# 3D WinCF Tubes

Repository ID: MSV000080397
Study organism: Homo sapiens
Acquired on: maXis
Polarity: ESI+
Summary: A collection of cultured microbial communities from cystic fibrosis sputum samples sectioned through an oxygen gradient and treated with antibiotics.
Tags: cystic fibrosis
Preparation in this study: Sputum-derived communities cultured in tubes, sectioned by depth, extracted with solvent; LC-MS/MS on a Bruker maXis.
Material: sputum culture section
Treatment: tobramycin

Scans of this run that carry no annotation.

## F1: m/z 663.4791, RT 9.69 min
BIG PEAKS [> 40 %]: m/z 663.4782
MID-SIZE PEAKS [10–40 %]: m/z 229.1434 252.2687 264.2669 277.2131 278.2315 313.2783 337.2743 351.2192 351.2532 502.4924 520.5013 661.4634 661.6454

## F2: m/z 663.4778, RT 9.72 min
BIG PEAKS [> 40 %]: m/z 264.2654 661.4593 663.4808
MID-SIZE PEAKS [10–40 %]: m/z 161.1290 240.2411 265.2686 277.2125 317.2083 351.2508 353.2271 495.2521 520.5126 660.5016 660.5779

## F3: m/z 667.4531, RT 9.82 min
BIG PEAKS [> 40 %]: m/z 264.2679 665.4922 667.4509
MID-SIZE PEAKS [10–40 %]: m/z 93.0692 119.0800 149.1317 163.1139 252.0900 317.2025 334.3269 373.2345 523.5787 629.4784 663.4774

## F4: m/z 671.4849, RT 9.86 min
BIG PEAKS [> 40 %]: m/z 669.4621 671.4836
MID-SIZE PEAKS [10–40 %]: m/z 89.0573 264.2658 267.2603 317.2143 319.2144 327.2843 355.0597 363.0187 517.4297 593.1272 668.4487 668.6183

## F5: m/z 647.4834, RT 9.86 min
BIG PEAKS [> 40 %]: m/z 264.2677
MID-SIZE PEAKS [10–40 %]: m/z 265.2675 282.2773 644.5311 645.4635 647.4816
SMALL PEAKS [≤ 10 %]: m/z 95.0862 109.1005 267.2635 315.2769 429.3848 630.6247 644.4705 644.5747

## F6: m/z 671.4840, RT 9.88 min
BIG PEAKS [> 40 %]: m/z 669.4727 671.4856
MID-SIZE PEAKS [10–40 %]: m/z 95.0844 168.0744 239.2574 243.2249 267.1595 279.2479 280.3113 317.2099 323.1509 615.4991 668.4560 668.5344

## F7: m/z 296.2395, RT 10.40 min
BIG PEAKS [> 40 %]: m/z 296.2390
MID-SIZE PEAKS [10–40 %]: m/z 54.9264 99.0108 100.0202 112.0200 113.0247 142.0601 147.0891 174.1068 186.0936 212.1374 235.1001 249.1200 250.0779

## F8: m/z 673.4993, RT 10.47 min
BIG PEAKS [> 40 %]: m/z 671.4849 673.5071
MID-SIZE PEAKS [10–40 %]: m/z 107.0833 111.0416 120.0794 123.1163 129.1011 144.0716 175.1482 239.2332 313.2752 339.2851 385.2907 671.5615

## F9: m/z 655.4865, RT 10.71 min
BIG PEAKS [> 40 %]: m/z 653.4741 655.4819
MID-SIZE PEAKS [10–40 %]: m/z 80.0587 208.1395 211.2051 264.2646 265.2678 313.2739 337.2731 341.3180 427.2643 589.4673 591.4915 653.5412

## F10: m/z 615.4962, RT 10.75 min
BIG PEAKS [> 40 %]: m/z 615.4953
MID-SIZE PEAKS [10–40 %]: m/z 87.0444 95.0842 203.1201 228.2012 313.2719 328.3852 333.9963 340.2853 460.3053 567.5835 571.4119 612.6501 613.4437

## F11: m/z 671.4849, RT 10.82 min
BIG PEAKS [> 40 %]: m/z 671.4807
MID-SIZE PEAKS [10–40 %]: m/z 87.0444 91.0474 132.0974 267.2762 277.2190 326.0696 333.1948 349.2437 351.2491 601.5562 615.4977 616.4974 668.6136

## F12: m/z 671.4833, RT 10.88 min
BIG PEAKS [> 40 %]: m/z 671.4850
MID-SIZE PEAKS [10–40 %]: m/z 87.0426 93.0712 151.0792 177.1309 275.2003 333.1965 341.3072 389.2257 537.2360 615.4995 617.5123 669.4983 669.9398

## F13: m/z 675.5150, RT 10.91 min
BIG PEAKS [> 40 %]: m/z 672.4930 675.5139
MID-SIZE PEAKS [10–40 %]: m/z 133.0839 176.0687 264.2660 299.2018 335.2204 535.3970 565.4070 615.5003 655.5740 673.4971
SMALL PEAKS [≤ 10 %]: m/z 277.2310 620.5194

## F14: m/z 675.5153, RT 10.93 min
BIG PEAKS [> 40 %]: m/z 675.5140
MID-SIZE PEAKS [10–40 %]: m/z 135.1120 335.2194 673.5027
SMALL PEAKS [≤ 10 %]: m/z 109.1024 211.1623 333.1997 419.4449 615.4839 615.5185 617.5020 672.4804 672.6179 673.6418

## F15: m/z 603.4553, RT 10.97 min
BIG PEAKS [> 40 %]: m/z 603.4575
MID-SIZE PEAKS [10–40 %]: m/z 96.0888 161.1267 163.0680 169.1476 207.0970 245.1314 264.2682 285.2386 313.2671 557.5040 600.4827 601.5270 601.6036

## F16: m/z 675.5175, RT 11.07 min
BIG PEAKS [> 40 %]: m/z 675.5165
MID-SIZE PEAKS [10–40 %]: m/z 335.2118 673.5018
SMALL PEAKS [≤ 10 %]: m/z 87.0427 102.0664 144.0764 234.9537 264.2724 265.0907 563.4272 564.4401 565.4074 588.5902 616.4902

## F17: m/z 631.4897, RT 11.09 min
BIG PEAKS [> 40 %]: m/z 631.4922
MID-SIZE PEAKS [10–40 %]: m/z 629.4694
SMALL PEAKS [≤ 10 %]: m/z 109.1026 111.1135 133.0796 135.1192 194.1554 239.2420 336.2495 349.3258 461.2065 506.3524 522.3660 540.2263

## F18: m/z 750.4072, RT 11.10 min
BIG PEAKS [> 40 %]: m/z 184.0722 709.3851 711.3802
MID-SIZE PEAKS [10–40 %]: m/z 87.0408 113.1280 177.1072 226.9571 233.1684 606.5500 628.3481 710.3874 711.9368 712.3886 747.4909

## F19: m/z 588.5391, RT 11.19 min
BIG PEAKS [> 40 %]: m/z 588.5403
MID-SIZE PEAKS [10–40 %]: m/z 101.0692 117.0698 130.0748 135.1129 231.1371 233.2349 237.0589 243.2106 282.2832 313.2771 433.5037 512.2317 585.6171

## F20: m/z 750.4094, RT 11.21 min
BIG PEAKS [> 40 %]: m/z 709.3796 711.3818
MID-SIZE PEAKS [10–40 %]: m/z 710.3826 712.3881
SMALL PEAKS [≤ 10 %]: m/z 175.1339 184.0788 203.1290 213.1055 342.3152 605.5454 615.5032 615.7352 690.4866 713.3848

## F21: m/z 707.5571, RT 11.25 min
BIG PEAKS [> 40 %]: m/z 184.0697
MID-SIZE PEAKS [10–40 %]: m/z 101.0690 165.0823 185.0755 363.1660 493.3865 521.4062 551.3352 604.6454 641.5057 643.5394 645.5492 704.4547 705.6625

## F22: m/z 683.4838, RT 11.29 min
BIG PEAKS [> 40 %]: m/z 615.4952
MID-SIZE PEAKS [10–40 %]: m/z 221.0836 225.0400 313.2679 341.0193 359.0251 360.0274 381.1405 429.0853 430.0870 616.4974 616.5677 681.4175 681.5031

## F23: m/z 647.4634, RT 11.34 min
BIG PEAKS [> 40 %]: m/z 264.2677
MID-SIZE PEAKS [10–40 %]: m/z 123.1145 137.1329 250.2577 252.2681 262.2578 265.2722 266.2786 280.2584 282.2769 283.3023 336.3563 441.3044 647.4606

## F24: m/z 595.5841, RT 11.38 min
BIG PEAKS [> 40 %]: m/z 264.2672
MID-SIZE PEAKS [10–40 %]: m/z 97.0979 252.2684 253.1395 263.2624 265.2704 280.2680 282.2803 310.3094
SMALL PEAKS [≤ 10 %]: m/z 155.1453 209.9453 292.2975 379.3331 576.5675

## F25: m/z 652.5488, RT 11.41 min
BIG PEAKS [> 40 %]: m/z 95.0853 137.0971 204.8575 207.1343 264.2681 265.2711 277.2153 281.1965 337.2758 351.2545 382.3231 512.3537 615.4965 649.5058

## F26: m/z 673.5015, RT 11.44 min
BIG PEAKS [> 40 %]: m/z 673.5005
MID-SIZE PEAKS [10–40 %]: m/z 77.0341 82.9422 88.0416 333.2064 335.2138 338.2394 341.3024 342.3084 351.2572 389.2238 615.5067 654.6244 670.6255

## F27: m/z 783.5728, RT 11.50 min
BIG PEAKS [> 40 %]: m/z 146.9799 184.0719
MID-SIZE PEAKS [10–40 %]: m/z 170.1119 323.3593 531.3245 599.4993 600.5027 641.5189 645.5399 723.5034 725.5038 781.5355 781.5745 783.5718

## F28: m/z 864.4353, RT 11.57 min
BIG PEAKS [> 40 %]: m/z 864.4390
MID-SIZE PEAKS [10–40 %]: m/z 95.0454 111.0442 119.0814 120.0910 135.0820 138.9001 270.8565 341.0265 415.2094 428.2527 429.2430 429.2705 430.2456

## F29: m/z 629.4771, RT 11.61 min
BIG PEAKS [> 40 %]: m/z 313.2715 337.2799 575.5001 629.4780
MID-SIZE PEAKS [10–40 %]: m/z 127.1136 165.0376 179.1803 183.1295 199.1771 287.9998 314.2805 317.2069 355.0653 576.5042

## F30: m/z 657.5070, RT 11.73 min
BIG PEAKS [> 40 %]: m/z 657.5082
MID-SIZE PEAKS [10–40 %]: m/z 163.1220 223.2262 243.2468 264.2628 282.2720 307.6816 308.3286 339.2930 340.2971 341.2990 361.2071 588.5332 634.2322

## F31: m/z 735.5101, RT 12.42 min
BIG PEAKS [> 40 %]: m/z 184.0719 667.5271
MID-SIZE PEAKS [10–40 %]: m/z 90.9774 110.1472 121.0994 185.0728 239.0876 363.0027 371.2374 497.2711 590.6351 668.5336 669.5303 735.5090

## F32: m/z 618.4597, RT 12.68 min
BIG PEAKS [> 40 %]: m/z 560.5054
MID-SIZE PEAKS [10–40 %]: m/z 203.8103 216.9248 224.2408 278.2825 280.2591 487.3326 490.3020 549.4388 550.4551 561.5056 615.5005 616.5797 618.4645

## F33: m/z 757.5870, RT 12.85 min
BIG PEAKS [> 40 %]: m/z 184.0725
MID-SIZE PEAKS [10–40 %]: m/z 146.9771 165.1691 185.0711 227.1271 314.2496 421.8580 455.3324 501.3041 552.5054 578.5148 697.4631 755.5872 757.5925

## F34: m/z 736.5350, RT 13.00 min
BIG PEAKS [> 40 %]: m/z 184.0709
MID-SIZE PEAKS [10–40 %]: m/z 145.0874 185.0840 206.0918 353.8095 414.2624 551.3159 579.2944 587.2159 617.5275 655.0454 667.5262 668.5357 733.5432

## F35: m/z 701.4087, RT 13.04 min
BIG PEAKS [> 40 %]: m/z 184.0721
MID-SIZE PEAKS [10–40 %]: m/z 80.9492 119.0890 133.0842 185.0680 360.0254 451.3848 493.2114 699.6663 701.4070
SMALL PEAKS [≤ 10 %]: m/z 104.1111 275.1434 577.5165 607.4711

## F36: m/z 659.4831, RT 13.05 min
BIG PEAKS [> 40 %]: m/z 495.2657 551.3276
MID-SIZE PEAKS [10–40 %]: m/z 439.2025 591.4950 607.3940
SMALL PEAKS [≤ 10 %]: m/z 305.0891 342.3047 372.2197 383.1453 440.2019 551.4181 552.3207 592.5015 608.3853

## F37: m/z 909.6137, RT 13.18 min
BIG PEAKS [> 40 %]: m/z 247.1654
MID-SIZE PEAKS [10–40 %]: m/z 124.0852 248.1680
SMALL PEAKS [≤ 10 %]: m/z 125.0844 164.0067 234.2290 245.1728 247.2022 249.1548 250.2067 286.9916 581.6132 630.5627 780.5427
